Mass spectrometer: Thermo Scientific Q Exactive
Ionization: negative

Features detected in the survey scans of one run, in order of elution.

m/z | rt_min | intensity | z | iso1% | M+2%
96.940 | 15.73 | 4.2e5 | - | - | -
97.006 | 15.75 | 2.5e5 | - | - | -
96.933 | 15.78 | 2.6e5 | - | - | -
105.989 | 15.78 | 1.7e6 | - | - | -
97.006 | 15.78 | 2.8e5 | - | - | -
96.940 | 15.80 | 4.0e5 | - | - | -
97.002 | 15.80 | 2.4e5 | - | - | -
119.017 | 15.83 | 1.1e6 | - | - | -
97.001 | 15.83 | 3.8e5 | - | - | -
96.933 | 15.83 | 2.8e5 | - | - | -
96.940 | 15.85 | 6.5e5 | - | - | -
97.007 | 15.85 | 2.3e5 | - | - | -
96.939 | 15.86 | 8.3e5 | - | - | -
74.025 | 15.89 | 4.1e5 | 1 | 6 | -
97.007 | 15.89 | 2.9e5 | - | - | -
96.933 | 15.90 | 3.0e5 | - | - | -
97.006 | 15.91 | 3.1e5 | - | - | -
96.939 | 15.91 | 8.5e5 | - | - | -
96.940 | 15.93 | 7.6e5 | - | - | -
97.000 | 15.96 | 8.7e5 | - | - | -
96.933 | 15.96 | 3.1e5 | - | - | -
96.940 | 15.97 | 7.7e5 | - | - | -
97.006 | 15.97 | 3.0e5 | - | - | -
119.017 | 15.98 | 1.1e6 | - | - | -
122.033 | 16.01 | 2.3e5 | - | - | -
97.001 | 16.02 | 7.0e5 | - | - | -
101.024 | 16.02 | 5.7e5 | - | - | -
314.906 | 16.02 | 3.7e5 | - | - | -
96.933 | 16.02 | 3.1e5 | - | - | -
412.883 | 16.02 | 2.5e5 | - | - | -
176.936 | 16.03 | 1.5e6 | - | - | -
96.939 | 16.03 | 9.0e5 | - | - | -
97.006 | 16.05 | 2.9e5 | - | - | -
98.974 | 16.06 | 5.1e5 | - | - | -
96.933 | 16.06 | 3.2e5 | - | - | -
292.924 | 16.06 | 9.4e5 | - | - | -
97.006 | 16.07 | 3.2e5 | - | - | -
98.972 | 16.07 | 3.9e5 | - | - | -
119.017 | 16.08 | 1.1e6 | - | - | -
334.880 | 16.09 | 2.4e5 | - | - | -
96.939 | 16.11 | 8.7e5 | - | - | -
96.932 | 16.12 | 2.3e5 | - | - | -
74.025 | 16.13 | 4.0e5 | - | - | -
97.007 | 16.14 | 2.7e5 | - | - | -
97.000 | 16.15 | 8.8e5 | - | - | -
98.974 | 16.16 | 5.0e5 | - | - | -
197.895 | 16.17 | 2.4e5 | - | - | -
97.000 | 16.20 | 8.2e5 | - | - | -
96.999 | 16.22 | 6.2e5 | - | - | -
222.135 | 16.23 | 5.0e5 | 1 | 11 | -
194.937 | 16.23 | 2.9e5 | - | - | -
120.038 | 16.24 | 5.2e5 | - | - | -
97.006 | 16.24 | 2.9e5 | - | - | -
96.939 | 16.25 | 7.9e5 | - | - | -
97.000 | 16.26 | 7.9e5 | - | - | -
96.961 | 16.27 | 1.2e6 | - | - | -
96.939 | 16.28 | 7.6e5 | - | - | -
97.006 | 16.32 | 2.6e5 | - | - | -
97.000 | 16.33 | 7.5e5 | - | - | -
97.000 | 16.38 | 7.2e5 | - | - | -
97.006 | 16.39 | 2.5e5 | - | - | -
96.939 | 16.41 | 6.9e5 | - | - | -
97.000 | 16.43 | 7.1e5 | - | - | -
96.938 | 16.43 | 3.6e5 | - | - | -
254.914 | 16.44 | 9.1e5 | - | - | -
97.007 | 16.45 | 2.3e5 | - | - | -
96.939 | 16.48 | 6.4e5 | - | - | -
97.006 | 16.49 | 2.3e5 | - | - | -
97.000 | 16.50 | 6.6e5 | - | - | -
96.939 | 16.53 | 5.9e5 | - | - | -
96.933 | 16.55 | 2.3e5 | - | - | -
97.000 | 16.56 | 6.3e5 | - | - | -
97.006 | 16.56 | 2.2e5 | - | - | -
314.881 | 16.60 | 2.8e5 | - | - | -
96.939 | 16.61 | 6.1e5 | - | - | -
97.006 | 16.61 | 2.1e5 | - | - | -
96.961 | 16.62 | 1.2e6 | - | - | -
97.001 | 16.63 | 2.3e5 | - | - | -
274.873 | 16.65 | 3.5e5 | - | - | -
97.000 | 16.66 | 3.6e5 | - | - | -
252.924 | 16.68 | 3.1e5 | - | - | -
97.000 | 16.70 | 5.6e5 | - | - | -
194.906 | 16.72 | 1.5e6 | - | - | -
156.001 | 16.72 | 7.0e5 | - | - | -
96.940 | 16.72 | 5.0e5 | - | - | -
272.884 | 16.72 | 2.8e5 | - | - | -
195.906 | 16.73 | 2.6e5 | - | - | -
95.980 | 16.74 | 3.8e5 | - | - | -
83.025 | 16.74 | 2.8e5 | - | - | -
119.017 | 16.75 | 1.5e6 | - | - | -
97.000 | 16.75 | 5.4e5 | - | - | -
235.954 | 16.77 | 3.3e5 | - | - | -
76.970 | 16.77 | 3.2e5 | - | - | -
97.001 | 16.78 | 3.6e5 | - | - | -
96.977 | 16.78 | 2.2e5 | - | - | -
140.963 | 16.79 | 6.9e5 | - | - | -
76.970 | 16.79 | 3.0e5 | - | - | -
96.999 | 16.79 | 4.4e5 | - | - | -
96.938 | 16.79 | 4.4e5 | - | - | -
156.998 | 16.80 | 4.9e5 | - | - | -
97.000 | 16.80 | 4.8e5 | - | - | -
103.040 | 16.81 | 3.5e5 | - | - | -
131.091 | 16.81 | 2.5e5 | - | - | -
106.041 | 16.82 | 7.1e5 | - | - | -
120.035 | 16.83 | 4.6e5 | - | - | -
116.973 | 16.83 | 5.6e5 | - | - | -
119.017 | 16.85 | 1.4e6 | - | - | -
115.040 | 16.85 | 9.8e5 | - | - | -
141.080 | 16.85 | 8.8e5 | - | - | -
179.976 | 16.85 | 2.9e5 | - | - | -
105.038 | 16.86 | 9.3e5 | - | - | -
162.960 | 16.86 | 6.8e5 | - | - | -
276.950 | 16.86 | 3.2e5 | - | - | -
176.984 | 16.87 | 1.6e6 | - | - | -
116.973 | 16.87 | 9.6e5 | - | - | -
298.932 | 16.87 | 6.3e5 | - | - | -
188.939 | 16.87 | 3.5e5 | - | - | -
112.986 | 16.87 | 5.7e5 | - | - | -
228.932 | 16.87 | 2.8e5 | - | - | -
140.954 | 16.88 | 1.2e6 | - | - | -
144.975 | 16.88 | 5.1e5 | - | - | -
220.945 | 16.88 | 3.8e5 | - | - | -
240.947 | 16.88 | 3.5e5 | - | - | -
121.031 | 16.89 | 1.6e6 | 1 | 14 | -
200.955 | 16.89 | 7.4e5 | - | - | -
158.939 | 16.89 | 3.4e5 | - | - | -
302.948 | 16.89 | 2.8e5 | - | - | -
258.987 | 16.89 | 6.5e5 | - | - | -
156.998 | 16.89 | 4.9e5 | - | - | -
380.935 | 16.89 | 3.9e5 | - | - | -
119.017 | 16.90 | 1.4e6 | - | - | -
270.943 | 16.90 | 1.0e6 | - | - | -
100.986 | 16.90 | 7.8e5 | - | - | -
154.947 | 16.90 | 3.5e5 | - | - | -
140.890 | 16.90 | 3.4e5 | - | - | -
310.935 | 16.90 | 3.4e5 | - | - | -
117.929 | 16.90 | 2.1e5 | - | - | -
352.946 | 16.90 | 1.0e6 | - | - | -
262.955 | 16.91 | 8.9e5 | - | - | -
101.981 | 16.91 | 7.9e5 | - | - | -
304.940 | 16.91 | 4.8e5 | - | - | -
141.074 | 16.91 | 2.8e5 | - | - | -
330.964 | 16.91 | 2.2e5 | - | - | -
75.009 | 16.91 | 1.1e6 | - | - | -
247.985 | 16.91 | 6.1e5 | - | - | -
145.971 | 16.91 | 2.6e5 | - | - | -
281.108 | 16.91 | 2.1e5 | - | - | -
106.041 | 16.92 | 9.8e5 | - | - | -
344.959 | 16.92 | 6.7e5 | 1 | 6 | -
83.025 | 16.92 | 3.2e5 | - | - | -
466.954 | 16.92 | 2.3e5 | - | - | -
172.958 | 16.92 | 1.4e6 | - | - | -
232.979 | 16.93 | 3.9e5 | - | - | -
82.003 | 16.93 | 2.6e5 | - | - | -
248.986 | 16.93 | 2.4e5 | - | - | -
128.005 | 16.93 | 2.3e5 | - | - | -
235.954 | 16.93 | 2.2e5 | - | - | -
384.951 | 16.94 | 2.9e5 | - | - | -
516.951 | 16.95 | 7.1e5 | - | - | -
180.931 | 16.95 | 3.0e5 | - | - | -
261.979 | 16.95 | 3.0e5 | - | - | -
434.949 | 16.96 | 9.2e5 | 1 | 7 | -
196.994 | 16.96 | 4.8e5 | - | - | -
181.087 | 16.96 | 2.9e5 | - | - | -
299.006 | 16.96 | 2.3e5 | - | - | -
99.038 | 16.98 | 3.4e5 | - | - | -
224.015 | 16.98 | 2.2e5 | - | - | -
118.970 | 16.99 | 6.8e5 | - | - | -
136.991 | 16.99 | 2.5e5 | - | - | -
166.984 | 16.99 | 6.8e5 | - | - | -
227.005 | 16.99 | 3.7e5 | - | - | -
100.010 | 17.00 | 5.7e5 | - | - | -
222.912 | 17.00 | 1.2e6 | - | - | -
304.849 | 17.00 | 7.1e5 | - | - | -
154.062 | 17.01 | 2.5e5 | - | - | -
242.965 | 17.01 | 2.3e5 | - | - | -
263.148 | 17.01 | 2.5e5 | - | - | -
557.953 | 17.02 | 3.7e5 | - | - | -
548.957 | 17.02 | 2.3e5 | - | - | -
587.964 | 17.02 | 2.1e5 | - | - | -
307.003 | 17.02 | 2.1e5 | - | - | -
223.129 | 17.02 | 1.3e6 | - | - | -
224.999 | 17.02 | 9.7e5 | - | - | -
305.198 | 17.02 | 8.6e5 | - | - | -
386.943 | 17.02 | 5.8e5 | - | - | -
180.038 | 17.02 | 5.1e5 | - | - | -
225.995 | 17.02 | 4.7e5 | - | - | -
412.967 | 17.02 | 3.7e5 | - | - | -
137.028 | 17.02 | 2.5e5 | - | - | -
386.780 | 17.03 | 4.9e5 | - | - | -
141.075 | 17.03 | 4.2e5 | - | - | -
183.014 | 17.03 | 3.2e5 | - | - | -
283.962 | 17.03 | 2.8e5 | - | - | -
120.017 | 17.03 | 5.0e5 | - | - | -
141.966 | 17.03 | 5.0e5 | - | - | -
265.075 | 17.03 | 4.0e5 | - | - | -
128.005 | 17.03 | 3.9e5 | - | - | -
140.799 | 17.03 | 3.8e5 | - | - | -
638.948 | 17.03 | 3.3e5 | - | - | -
365.964 | 17.03 | 3.2e5 | - | - | -
262.875 | 17.03 | 2.6e5 | - | - | -
330.990 | 17.03 | 2.4e5 | - | - | -
532.983 | 17.04 | 1.7e6 | - | - | -
127.997 | 17.04 | 1.2e6 | - | - | -
494.970 | 17.04 | 5.8e5 | - | - | -
82.003 | 17.04 | 4.5e5 | - | - | -
282.975 | 17.04 | 2.5e5 | - | - | -
305.196 | 17.04 | 1.1e6 | - | - | -
106.041 | 17.04 | 9.7e5 | - | - | -
387.273 | 17.04 | 5.6e5 | - | - | -
223.150 | 17.04 | 5.6e5 | - | - | -
710.973 | 17.04 | 2.8e5 | - | - | -
138.988 | 17.04 | 2.5e5 | - | - | -
469.353 | 17.04 | 2.2e5 | - | - | -
681.459 | 17.04 | 2.2e5 | - | - | -
304.819 | 17.05 | 4.6e5 | - | - | -
459.963 | 17.05 | 2.1e5 | - | - | -
598.955 | 17.05 | 9.4e5 | - | - | -
329.988 | 17.05 | 7.4e5 | - | - | -
505.472 | 17.05 | 3.3e5 | - | - | -
594.962 | 17.05 | 3.3e5 | - | - | -
524.968 | 17.05 | 3.3e5 | - | - | -
751.480 | 17.05 | 2.7e5 | - | - | -
201.020 | 17.05 | 2.6e5 | - | - | -
331.000 | 17.05 | 2.6e5 | - | - | -
510.974 | 17.05 | 2.5e5 | - | - | -
521.969 | 17.06 | 3.5e5 | - | - | -
304.815 | 17.06 | 3.1e5 | - | - | -
262.876 | 17.06 | 3.0e5 | - | - | -
203.033 | 17.06 | 2.4e5 | - | - | -
630.960 | 17.06 | 2.2e5 | - | - | -
344.809 | 17.06 | 2.2e5 | - | - | -
674.949 | 17.06 | 2.1e5 | - | - | -
304.850 | 17.06 | 1.4e6 | - | - | -
82.003 | 17.06 | 5.6e5 | - | - | -
305.228 | 17.06 | 4.9e5 | - | - | -
557.954 | 17.06 | 4.4e5 | - | - | -
307.998 | 17.06 | 3.7e5 | - | - | -
650.988 | 17.06 | 3.3e5 | - | - | -
720.951 | 17.06 | 2.9e5 | - | - | -
488.984 | 17.06 | 2.3e5 | - | - | -
387.322 | 17.06 | 2.1e5 | - | - | -
386.779 | 17.07 | 7.5e5 | - | - | -
471.985 | 17.07 | 5.2e5 | - | - | -
459.095 | 17.07 | 4.2e5 | - | - | -
483.966 | 17.07 | 3.7e5 | - | - | -
98.975 | 17.07 | 3.2e5 | - | - | -
180.931 | 17.07 | 3.2e5 | - | - | -
544.941 | 17.07 | 2.4e5 | - | - | -
463.969 | 17.07 | 5.6e5 | - | - | -
455.014 | 17.07 | 3.6e5 | - | - | -
197.049 | 17.08 | 6.3e5 | - | - | -
377.092 | 17.08 | 5.0e5 | - | - | -
562.971 | 17.08 | 4.2e5 | - | - | -
451.988 | 17.08 | 3.5e5 | - | - | -
685.976 | 17.08 | 2.9e5 | - | - | -
480.968 | 17.08 | 2.8e5 | - | - | -
804.956 | 17.08 | 2.5e5 | - | - | -
696.933 | 17.08 | 2.1e5 | - | - | -
680.958 | 17.08 | 1.5e6 | - | - | -
182.013 | 17.08 | 1.3e6 | - | - | -
658.976 | 17.08 | 1.2e6 | 1 | 26 | -
504.971 | 17.08 | 9.2e5 | - | - | -
122.022 | 17.08 | 8.0e5 | - | - | -
576.973 | 17.08 | 6.9e5 | - | - | -
222.891 | 17.08 | 6.3e5 | - | - | -
295.089 | 17.08 | 6.0e5 | - | - | -
565.970 | 17.08 | 4.7e5 | - | - | -
780.502 | 17.08 | 3.8e5 | - | - | -
746.986 | 17.08 | 3.3e5 | - | - | -
386.731 | 17.08 | 2.8e5 | - | - | -
226.028 | 17.08 | 2.5e5 | - | - | -
592.977 | 17.08 | 2.4e5 | - | - | -
799.969 | 17.08 | 2.3e5 | - | - | -
614.986 | 17.09 | 1.6e6 | - | - | -
78.959 | 17.09 | 1.2e6 | - | - | -
587.476 | 17.09 | 6.2e5 | - | - | -
721.959 | 17.09 | 5.3e5 | - | - | -
534.981 | 17.09 | 5.1e5 | - | - | -
554.991 | 17.09 | 3.6e5 | - | - | -
139.729 | 17.09 | 3.1e5 | - | - | -
727.521 | 17.09 | 3.0e5 | - | - | -
340.990 | 17.09 | 2.6e5 | - | - | -
628.967 | 17.09 | 2.6e5 | - | - | -
647.945 | 17.09 | 2.3e5 | - | - | -
223.148 | 17.09 | 7.0e5 | - | - | -
387.319 | 17.09 | 3.1e5 | - | - | -
942.942 | 17.09 | 2.2e5 | - | - | -
845.466 | 17.10 | 2.3e5 | - | - | -
418.974 | 17.10 | 2.2e5 | - | - | -
83.025 | 17.10 | 7.9e5 | - | - | -
389.006 | 17.11 | 4.3e5 | - | - | -
546.474 | 17.11 | 3.3e5 | - | - | -
570.988 | 17.11 | 2.6e5 | - | - | -
632.952 | 17.11 | 5.4e5 | - | - | -
362.982 | 17.11 | 5.1e5 | - | - | -
639.956 | 17.11 | 5.1e5 | 2 | 55 | -
390.001 | 17.11 | 5.0e5 | - | - | -
171.028 | 17.11 | 2.5e5 | - | - | -
665.485 | 17.11 | 2.4e5 | - | - | -
468.946 | 17.12 | 6.3e5 | - | - | -
763.963 | 17.12 | 3.7e5 | - | - | -
885.965 | 17.12 | 3.5e5 | - | - | -
553.960 | 17.12 | 3.3e5 | - | - | -
513.488 | 17.12 | 3.3e5 | - | - | -
505.472 | 17.12 | 3.0e5 | - | - | -
852.952 | 17.12 | 2.9e5 | - | - | -
681.458 | 17.12 | 2.5e5 | - | - | -
563.514 | 17.12 | 2.2e5 | - | - | -
493.995 | 17.12 | 1.2e6 | - | - | -
545.972 | 17.12 | 1.1e6 | - | - | -
222.892 | 17.12 | 7.7e5 | - | - | -
304.818 | 17.12 | 6.6e5 | - | - | -
606.971 | 17.12 | 5.8e5 | - | - | -
548.957 | 17.12 | 2.1e5 | - | - | -
386.734 | 17.13 | 3.3e5 | - | - | -
537.017 | 17.13 | 3.3e5 | - | - | -
944.007 | 17.13 | 2.4e5 | - | - | -
78.959 | 17.13 | 1.3e6 | - | - | -
308.031 | 17.13 | 5.1e5 | - | - | -
99.038 | 17.13 | 2.8e5 | - | - | -
628.966 | 17.13 | 2.7e5 | - | - | -
342.979 | 17.14 | 1.5e6 | - | - | -
181.087 | 17.14 | 3.2e5 | - | - | -
681.960 | 17.14 | 2.9e5 | - | - | -
227.087 | 17.14 | 2.4e5 | - | - | -
837.980 | 17.14 | 2.3e5 | - | - | -
82.003 | 17.14 | 5.7e5 | - | - | -
729.975 | 17.14 | 3.5e5 | - | - | -
718.467 | 17.14 | 3.2e5 | - | - | -
522.012 | 17.14 | 2.9e5 | - | - | -
756.542 | 17.14 | 2.5e5 | - | - | -
291.008 | 17.15 | 1.3e6 | - | - | -
140.889 | 17.15 | 9.8e5 | - | - | -
223.148 | 17.15 | 8.3e5 | - | - | -
305.228 | 17.15 | 7.0e5 | - | - | -
521.970 | 17.15 | 4.7e5 | - | - | -
821.504 | 17.15 | 4.5e5 | - | - | -
387.319 | 17.15 | 3.8e5 | - | - | -
494.995 | 17.15 | 3.4e5 | - | - | -
669.970 | 17.15 | 2.8e5 | - | - | -
198.976 | 17.16 | 5.4e5 | - | - | -
802.953 | 17.16 | 4.6e5 | - | - | -
595.492 | 17.16 | 4.4e5 | - | - | -
669.980 | 17.16 | 4.1e5 | - | - | -
602.977 | 17.16 | 3.6e5 | - | - | -
483.966 | 17.16 | 3.5e5 | - | - | -
636.994 | 17.16 | 3.0e5 | - | - | -
942.942 | 17.16 | 2.9e5 | - | - | -
646.018 | 17.16 | 2.7e5 | - | - | -
345.220 | 17.16 | 2.6e5 | - | - | -
778.935 | 17.16 | 3.7e5 | - | - | -
628.979 | 17.16 | 2.5e5 | - | - | -
554.038 | 17.16 | 2.4e5 | - | - | -
282.975 | 17.17 | 2.4e5 | - | - | -
506.985 | 17.17 | 2.3e5 | - | - | -
762.962 | 17.17 | 1.2e6 | - | - | -
141.146 | 17.17 | 9.2e5 | - | - | -
904.983 | 17.17 | 5.3e5 | - | - | -
838.044 | 17.17 | 4.4e5 | - | - | -
592.976 | 17.17 | 3.3e5 | - | - | -
677.466 | 17.17 | 3.2e5 | - | - | -
967.967 | 17.17 | 3.2e5 | - | - | -
756.952 | 17.17 | 3.0e5 | - | - | -
172.958 | 17.17 | 3.0e5 | - | - | -
551.976 | 17.17 | 2.7e5 | - | - | -
696.990 | 17.18 | 1.3e6 | - | - | -
118.970 | 17.18 | 1.0e6 | - | - | -
468.700 | 17.18 | 3.4e5 | - | - | -
142.085 | 17.18 | 2.8e5 | - | - | -
615.955 | 17.18 | 2.7e5 | - | - | -
878.962 | 17.18 | 2.7e5 | - | - | -
689.476 | 17.18 | 2.4e5 | - | - | -
652.964 | 17.18 | 2.2e5 | - | - | -
891.527 | 17.18 | 2.2e5 | - | - | -
222.892 | 17.18 | 8.4e5 | - | - | -
740.978 | 17.18 | 7.7e5 | - | - | -
635.992 | 17.18 | 6.8e5 | - | - | -
263.148 | 17.18 | 3.0e5 | - | - | -
511.026 | 17.18 | 2.9e5 | - | - | -
645.475 | 17.18 | 2.7e5 | - | - | -
699.001 | 17.19 | 5.0e5 | - | - | -
774.976 | 17.19 | 4.0e5 | - | - | -
927.967 | 17.19 | 3.6e5 | - | - | -
673.974 | 17.19 | 3.4e5 | - | - | -
779.963 | 17.19 | 2.5e5 | - | - | -
665.982 | 17.19 | 2.3e5 | - | - | -
647.972 | 17.19 | 4.9e5 | - | - | -
751.980 | 17.19 | 4.2e5 | - | - | -
804.464 | 17.19 | 3.4e5 | - | - | -
553.960 | 17.19 | 3.2e5 | - | - | -
131.091 | 17.19 | 2.7e5 | - | - | -
722.461 | 17.19 | 2.7e5 | - | - | -
306.197 | 17.19 | 2.3e5 | - | - | -
373.011 | 17.20 | 9.1e5 | - | - | -
280.979 | 17.20 | 7.6e5 | - | - | -
796.961 | 17.20 | 5.0e5 | - | - | -
386.730 | 17.20 | 4.0e5 | - | - | -
628.967 | 17.20 | 3.2e5 | - | - | -
142.321 | 17.20 | 3.2e5 | - | - | -
